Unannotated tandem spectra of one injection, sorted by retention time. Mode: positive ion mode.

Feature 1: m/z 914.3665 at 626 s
<peaks>
608.8600:10
609.8664:90
610.8733:100
611.8788:78
612.8855:46
613.8896:20
614.8959:3
911.3979:2
</peaks>

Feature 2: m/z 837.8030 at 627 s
<peaks>
535.4714:2
536.4766:3
537.4835:21
538.4850:41
549.4905:8
550.4880:15
551.5132:11
552.5048:22
563.4979:52
564.5055:100
565.5089:4
565.5313:3
566.5238:10
577.5178:21
578.5181:48
580.5318:2
591.5392:4
592.5418:9
820.7318:1
835.0978:3
</peaks>

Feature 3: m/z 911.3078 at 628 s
<peaks>
605.8427:2
606.8450:13
607.8527:15
607.9354:1
608.8593:14
609.8621:10
610.8779:9
611.8764:7
612.8818:5
613.8837:1
911.3050:100
</peaks>

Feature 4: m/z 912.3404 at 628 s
<peaks>
591.5340:3
606.8355:3
606.8638:5
607.8500:89
608.8599:100
609.8636:92
610.8691:76
611.8759:42
612.8823:21
613.5164:3
613.8892:10
615.5422:4
</peaks>

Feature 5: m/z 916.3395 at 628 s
<peaks>
610.8683:5
611.8785:50
612.8848:44
613.8896:18
614.8955:2
913.4125:1
916.3397:100
</peaks>

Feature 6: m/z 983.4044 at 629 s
<peaks>
88.1117:13
89.1182:2
923.3142:11
983.3932:100
</peaks>

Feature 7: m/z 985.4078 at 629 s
<peaks>
72.0455:1
88.1129:13
102.1304:5
103.0896:1
103.1305:1
184.0769:2
968.5977:2
985.4203:100
</peaks>

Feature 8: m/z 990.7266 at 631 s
<peaks>
88.1134:7
551.5145:3
577.5333:4
578.5156:4
687.6306:7
856.7231:12
903.3618:3
905.6957:2
905.7612:100
908.7341:2
908.7730:6
909.5129:7
930.7060:3
930.7314:2
931.6952:4
931.7305:23
932.7292:2
932.7612:20
932.7950:21
946.7499:14
955.9570:4
973.8606:3
</peaks>

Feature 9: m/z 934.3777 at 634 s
<peaks>
74.1004:3
102.0921:1
102.1284:10
577.5169:1
612.8705:2
613.8856:15
613.9102:10
614.8771:3
627.9153:3
628.9003:1
628.9287:2
629.9189:39
630.9094:4
630.9271:3
917.7709:1
934.3808:100
</peaks>

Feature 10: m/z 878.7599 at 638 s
<peaks>
265.2505:2
266.2554:2
575.5001:7
576.5055:23
577.5154:52
578.5215:96
579.5255:100
580.5375:17
581.5401:16
603.5350:19
604.5372:68
605.5413:83
606.5535:4
607.5558:4
861.7784:7
875.9976:2
</peaks>

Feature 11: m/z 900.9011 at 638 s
<peaks>
184.0735:1
263.2395:2
265.2526:1
339.2892:2
575.5001:1
577.5173:2
579.5341:4
599.5000:5
601.5189:100
602.5220:1
603.5348:55
627.5327:4
865.7668:2
883.7717:16
</peaks>

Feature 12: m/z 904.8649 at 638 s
<peaks>
263.2387:2
265.2517:3
266.2553:2
339.2886:2
340.2932:2
341.3003:1
576.5037:3
577.5096:3
578.5220:3
579.5240:2
601.5193:13
602.5222:39
603.5299:69
604.5366:99
605.5402:100
606.5535:35
607.5564:36
630.5521:4
631.5566:5
869.7858:3
887.7979:25
901.9255:5
</peaks>

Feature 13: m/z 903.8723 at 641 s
<peaks>
263.2350:1
265.2510:3
266.2556:1
339.2894:2
340.2924:1
575.5030:1
576.5056:3
577.5210:1
578.5176:2
601.5186:19
602.5222:36
603.5336:71
604.5366:100
605.5506:17
606.5526:31
629.5502:2
630.5521:5
868.7778:2
886.7935:16
900.9305:3
</peaks>

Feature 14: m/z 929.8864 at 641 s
<peaks>
577.5157:2
578.5220:3
599.5048:3
600.5048:6
601.5165:26
602.5204:47
603.5328:21
604.5364:38
605.5470:11
606.5498:19
627.5320:14
628.5368:29
629.5485:50
630.5530:100
631.5640:25
632.5672:55
655.5660:2
656.5676:6
894.7988:7
912.8080:48
926.8538:4
</peaks>

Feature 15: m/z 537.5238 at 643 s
<peaks>
282.2816:3
416.0257:4
504.1001:8
520.3790:4
537.5279:100
</peaks>

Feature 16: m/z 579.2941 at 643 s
<peaks>
301.1412:100
579.2922:15
</peaks>

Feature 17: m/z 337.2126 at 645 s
<peaks>
59.0627:100
88.1131:3
128.9535:4
</peaks>

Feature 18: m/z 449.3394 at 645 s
<peaks>
59.0630:59
449.3381:100
</peaks>

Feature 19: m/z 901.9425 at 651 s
<peaks>
184.0707:5
263.2354:2
327.2952:2
339.2910:3
577.6918:3
579.5328:19
580.5433:2
581.1187:2
600.5052:4
600.5336:2
601.5164:40
601.5583:4
602.5226:100
603.5339:32
604.5389:42
605.5546:3
606.5532:2
630.5660:3
866.7275:2
866.7933:2
884.7633:10
884.7975:10
</peaks>

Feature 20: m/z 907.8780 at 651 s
<peaks>
59.0624:53
578.5197:5
603.5305:8
604.5340:37
605.5427:78
606.5466:100
607.5557:89
608.5592:73
609.5741:9
610.5781:7
633.5687:4
634.5690:5
904.9218:4
</peaks>

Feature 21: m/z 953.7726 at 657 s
<peaks>
601.5184:2
622.2917:1
846.5318:3
846.5651:1
868.7589:1
868.7877:1
871.7734:91
895.7433:2
953.7836:100
</peaks>

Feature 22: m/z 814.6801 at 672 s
<peaks>
184.0719:16
185.0776:1
207.9949:1
265.2744:1
616.6208:1
629.5546:7
634.6191:2
634.6564:3
652.6546:3
652.6765:1
673.5224:3
727.5507:1
745.5292:1
747.5153:1
756.5677:2
763.5192:1
771.4822:2
796.6349:1
796.6621:1
796.6872:6
797.8145:1
814.6894:100
</peaks>

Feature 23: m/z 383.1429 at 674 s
<peaks>
81.0698:2
102.1282:1
103.1327:1
247.2406:1
301.1403:100
322.9524:1
383.1472:13
</peaks>

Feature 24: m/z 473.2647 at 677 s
<peaks>
59.0641:15
88.1138:4
102.1260:1
352.9704:6
413.2608:7
413.2809:2
413.2910:5
473.2701:100
</peaks>

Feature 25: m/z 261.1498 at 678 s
<peaks>
59.0690:28
98.9751:100
99.9789:11
140.0009:16
142.0334:20
142.0491:18
158.9988:46
160.0428:23
178.0964:10
200.0253:10
201.0531:16
201.1017:16
219.9839:5
242.2252:11
242.9870:17
243.0332:17
243.1223:23
</peaks>

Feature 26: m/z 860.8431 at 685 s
<peaks>
111.1149:2
184.0697:2
352.2733:2
533.5353:7
535.5540:2
559.5515:7
561.4735:3
561.5602:22
563.5051:3
563.5791:17
575.4950:2
587.5756:13
589.5874:22
617.6203:3
661.6269:2
675.6328:75
782.5652:2
843.6443:2
843.7802:2
843.8057:2
843.8908:8
860.8393:100
</peaks>

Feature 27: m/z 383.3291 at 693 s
<peaks>
81.0696:1
102.1268:2
301.1406:100
301.2199:1
383.3297:90
</peaks>

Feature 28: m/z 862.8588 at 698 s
<peaks>
265.2647:1
313.3142:1
533.5254:21
535.5443:2
547.5408:2
561.5472:6
563.5291:1
563.5701:10
563.5948:4
575.5103:1
575.5576:3
589.5248:1
589.5914:20
591.6123:42
605.5838:2
676.6309:1
677.6506:5
743.6346:1
775.5116:2
780.5312:1
804.5607:1
862.8561:100
</peaks>

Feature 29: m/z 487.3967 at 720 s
<peaks>
59.0660:4
88.1121:100
97.0742:10
102.1245:21
209.0748:22
301.1406:71
302.1521:7
371.1642:37
</peaks>

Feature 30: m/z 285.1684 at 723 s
<peaks>
62.9833:1
88.1133:2
116.9528:1
138.9653:1
142.0842:1
155.0311:17
165.0054:3
173.0415:2
181.0144:9
183.9514:1
199.0209:1
201.1231:2
224.9875:3
225.0551:2
225.1564:1
226.9953:48
229.1029:10
267.1906:1
267.2272:1
268.1630:1
268.2029:1
285.1671:100
</peaks>

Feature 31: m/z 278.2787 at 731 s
<peaks>
97.9928:1
98.9759:14
104.9917:1
107.9657:1
121.0276:3
149.0230:100
158.0112:36
205.0857:32
217.8741:1
218.0283:2
218.0482:2
218.0699:5
232.1719:1
243.1284:2
260.2048:2
</peaks>

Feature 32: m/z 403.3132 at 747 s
<peaks>
59.0627:24
88.1133:7
102.1299:7
156.9600:2
226.9937:18
230.9425:3
262.9760:4
272.9590:3
282.9612:8
299.0203:2
301.1427:26
302.1422:47
320.9453:11
342.9049:5
342.9269:22
342.9784:9
343.1274:4
343.1391:4
343.2385:4
384.8839:4
385.3434:8
403.3176:100
</peaks>

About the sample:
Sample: run type: pooled QC
Title: Metabolomics Workbench ST000676 - GNPS - Effect of high fat diet and streptozotocin treatment on neuropathy
Tags: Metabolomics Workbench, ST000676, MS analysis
